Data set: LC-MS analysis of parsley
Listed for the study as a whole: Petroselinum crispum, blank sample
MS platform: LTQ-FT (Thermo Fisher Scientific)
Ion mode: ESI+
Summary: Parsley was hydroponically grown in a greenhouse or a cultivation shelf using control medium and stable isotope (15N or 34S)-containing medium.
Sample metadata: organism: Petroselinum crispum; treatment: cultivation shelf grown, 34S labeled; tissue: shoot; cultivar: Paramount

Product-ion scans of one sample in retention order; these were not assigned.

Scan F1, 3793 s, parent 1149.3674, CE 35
  770.7325[29]
  820.2772[18]
  827.0764[37]
  876.6895[49]
  905.2410[20]
  912.3976[19]
  926.1852[64]
  927.1328[13]
  961.8627[100]
  962.7517[14]

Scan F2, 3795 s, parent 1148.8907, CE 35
  770.5599[56]
  790.1335[37]
  818.5074[25]
  827.1605[68]
  853.6326[19]
  858.3730[26]
  861.5563[22]
  876.7186[54]
  961.6542[100]
  1121.9573[64]

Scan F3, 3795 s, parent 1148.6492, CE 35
  714.0479[57]
  834.1888[51]
  867.6553[100]
  876.7122[88]
  966.3749[50]
  985.5271[51]
  986.5037[62]
  1056.7163[54]
  1072.2305[50]
  1130.9534[93]

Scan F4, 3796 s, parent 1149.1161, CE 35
  761.4750[11]
  771.2300[12]
  819.8533[11]
  827.1395[36]
  876.6166[32]
  877.4806[16]
  926.1465[58]
  927.0786[19]
  961.8124[100]
  962.7384[16]

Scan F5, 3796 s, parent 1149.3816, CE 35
  770.3951[34]
  826.9186[36]
  827.7264[31]
  868.1805[23]
  876.7034[60]
  925.9637[49]
  926.7466[45]
  961.2753[25]
  961.9435[100]
  962.6840[28]

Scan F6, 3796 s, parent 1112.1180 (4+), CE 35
  570.4662[46]
  751.6113[53]
  825.1687[64]
  863.4039[39]
  986.3979[100]
  988.8074[55]
  1013.6096[54]
  1076.7715[54]
  1078.7822[39]
  1083.6248[52]

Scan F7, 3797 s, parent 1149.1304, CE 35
  705.6874[19]
  713.9554[19]
  827.2594[68]
  867.7744[28]
  876.5121[32]
  877.1416[40]
  905.4764[23]
  925.8978[22]
  926.5037[37]
  961.7946[100]

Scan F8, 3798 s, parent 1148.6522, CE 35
  722.7758[97]
  742.5114[51]
  743.7251[59]
  770.6368[62]
  783.1219[72]
  911.9510[100]
  926.0028[85]
  926.6119[60]
  938.7854[44]
  961.4175[49]

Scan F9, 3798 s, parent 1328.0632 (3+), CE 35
  1216.9966[11]
  1240.6138[10]
  1370.7183[13]
  1371.5762[64]
  1420.8367[17]
  1421.4669[20]
  1477.2186[46]
  1477.9081[38]
  1618.3568[20]
  1619.2616[100]

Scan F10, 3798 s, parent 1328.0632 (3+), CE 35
  1216.9832[9]
  1240.4683[9]
  1371.1960[26]
  1371.9810[48]
  1420.6759[13]
  1421.4313[20]
  1477.8658[82]
  1605.3014[8]
  1606.0505[7]
  1619.5282[100]

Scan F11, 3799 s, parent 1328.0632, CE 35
  961.7893[49]
  992.4766[51]
  1028.2971[83]
  1123.3055[51]
  1128.7219[100]
  1216.1570[48]
  1216.7731[83]
  1238.7762[51]
  1240.5819[83]
  1249.2874[63]

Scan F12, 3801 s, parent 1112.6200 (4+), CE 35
  430.8374[12]
  591.8727[53]
  704.9017[33]
  737.8073[18]
  1013.4547[56]
  1098.1279[17]
  1408.8746[33]
  1518.7201[100]
  1519.3922[65]
  1564.0226[25]

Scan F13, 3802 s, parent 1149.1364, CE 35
  770.4413[45]
  771.0545[15]
  820.0153[19]
  826.8964[52]
  827.6630[17]
  876.7328[80]
  906.0919[13]
  926.1747[40]
  961.7487[100]
  962.5729[27]

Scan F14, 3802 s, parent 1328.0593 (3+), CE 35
  1222.5137[7]
  1240.6726[7]
  1371.2104[26]
  1372.0240[50]
  1421.3719[33]
  1477.2533[17]
  1478.0258[71]
  1606.1195[9]
  1619.2826[100]
  1620.1869[28]

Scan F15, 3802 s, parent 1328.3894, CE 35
  727.3578[37]
  745.3110[44]
  1010.5192[39]
  1028.4811[69]
  1128.8604[73]
  1216.0974[37]
  1216.9441[100]
  1222.6150[61]
  1240.5092[90]
  1241.6710[36]

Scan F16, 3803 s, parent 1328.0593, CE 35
  727.3060[58]
  992.6696[46]
  1008.2686[39]
  1010.5657[90]
  1026.9219[46]
  1028.4080[70]
  1204.7446[41]
  1216.2646[100]
  1217.0476[54]
  1240.5895[92]

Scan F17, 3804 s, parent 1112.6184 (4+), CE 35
  590.9310[26]
  704.9269[31]
  978.5691[22]
  1013.2715[100]
  1014.1064[27]
  1068.0022[24]
  1408.8009[42]
  1486.6899[52]
  1519.4613[100]
  1575.2899[54]

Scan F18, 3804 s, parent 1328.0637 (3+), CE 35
  1216.9879[16]
  1370.7834[17]
  1371.6365[100]
  1420.7157[38]
  1421.4956[21]
  1476.7106[23]
  1477.4530[57]
  1478.0795[40]
  1618.8656[91]
  1619.6835[78]

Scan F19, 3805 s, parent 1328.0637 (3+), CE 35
  1371.6838[67]
  1372.3890[17]
  1420.8096[16]
  1421.6318[33]
  1464.2916[11]
  1477.7598[76]
  1478.5581[28]
  1619.3304[100]
  1620.1198[28]
  1692.9473[12]

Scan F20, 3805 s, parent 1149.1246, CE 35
  714.2272[37]
  770.5566[49]
  826.9900[64]
  827.6438[40]
  869.7137[41]
  876.7800[86]
  912.2004[25]
  926.2161[67]
  961.5139[92]
  962.1582[100]

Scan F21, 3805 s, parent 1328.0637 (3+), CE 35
  1371.6392[49]
  1372.5261[57]
  1421.2899[23]
  1422.0721[19]
  1464.2931[27]
  1477.7184[49]
  1478.5157[62]
  1605.8138[27]
  1619.3099[45]
  1620.0992[100]

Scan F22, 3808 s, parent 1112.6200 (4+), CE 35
  535.4454[33]
  669.4514[62]
  738.6659[40]
  1013.2003[100]
  1072.9434[28]
  1093.6851[43]
  1129.3623[26]
  1408.8256[30]
  1518.5962[63]
  1519.5546[76]

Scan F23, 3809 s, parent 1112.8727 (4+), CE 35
  648.4271[11]
  695.9641[6]
  704.9299[28]
  705.6902[8]
  860.1243[6]
  1013.5559[16]
  1051.8065[6]
  1519.6505[100]
  1520.3944[52]
  1577.0944[8]

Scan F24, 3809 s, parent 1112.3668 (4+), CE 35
  608.2352[37]
  640.1298[46]
  648.7449[45]
  698.5013[27]
  704.9438[100]
  983.6991[41]
  1097.0063[31]
  1168.6724[26]
  1178.5874[56]
  1518.5459[73]

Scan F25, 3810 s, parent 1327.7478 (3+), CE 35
  1371.2179[50]
  1372.0437[37]
  1420.2338[9]
  1421.1610[32]
  1477.2939[48]
  1478.0168[36]
  1605.4974[9]
  1618.3077[10]
  1619.2316[100]
  1620.1227[13]

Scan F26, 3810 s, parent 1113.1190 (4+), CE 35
  648.3974[12]
  704.9329[24]
  705.5684[29]
  1013.7170[18]
  1051.6592[12]
  1365.5475[17]
  1408.9510[12]
  1519.7604[100]
  1520.4573[53]
  1521.1158[35]

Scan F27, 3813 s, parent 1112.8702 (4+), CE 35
  696.0139[9]
  704.9275[19]
  705.5328[14]
  1013.4231[22]
  1014.2549[14]
  1365.2589[25]
  1366.2521[9]
  1409.1903[12]
  1519.4999[100]
  1520.2777[95]

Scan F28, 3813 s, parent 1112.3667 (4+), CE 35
  579.9583[9]
  941.2351[9]
  1013.9353[13]
  1050.7159[17]
  1093.8433[11]
  1344.7971[8]
  1518.4086[100]
  1519.4000[16]
  1588.8411[27]
  1631.3619[9]

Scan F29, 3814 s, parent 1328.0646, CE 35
  709.3681[28]
  745.7215[32]
  990.4888[50]
  992.2994[42]
  1026.6587[38]
  1028.5259[30]
  1141.5023[47]
  1216.7004[100]
  1238.6163[36]
  1240.6736[40]

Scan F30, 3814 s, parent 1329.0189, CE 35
  773.1973[48]
  1010.5437[42]
  1028.3461[57]
  1038.3628[40]
  1129.4194[72]
  1217.3027[100]
  1222.4534[50]
  1223.6160[40]
  1240.7301[49]
  1241.6960[41]
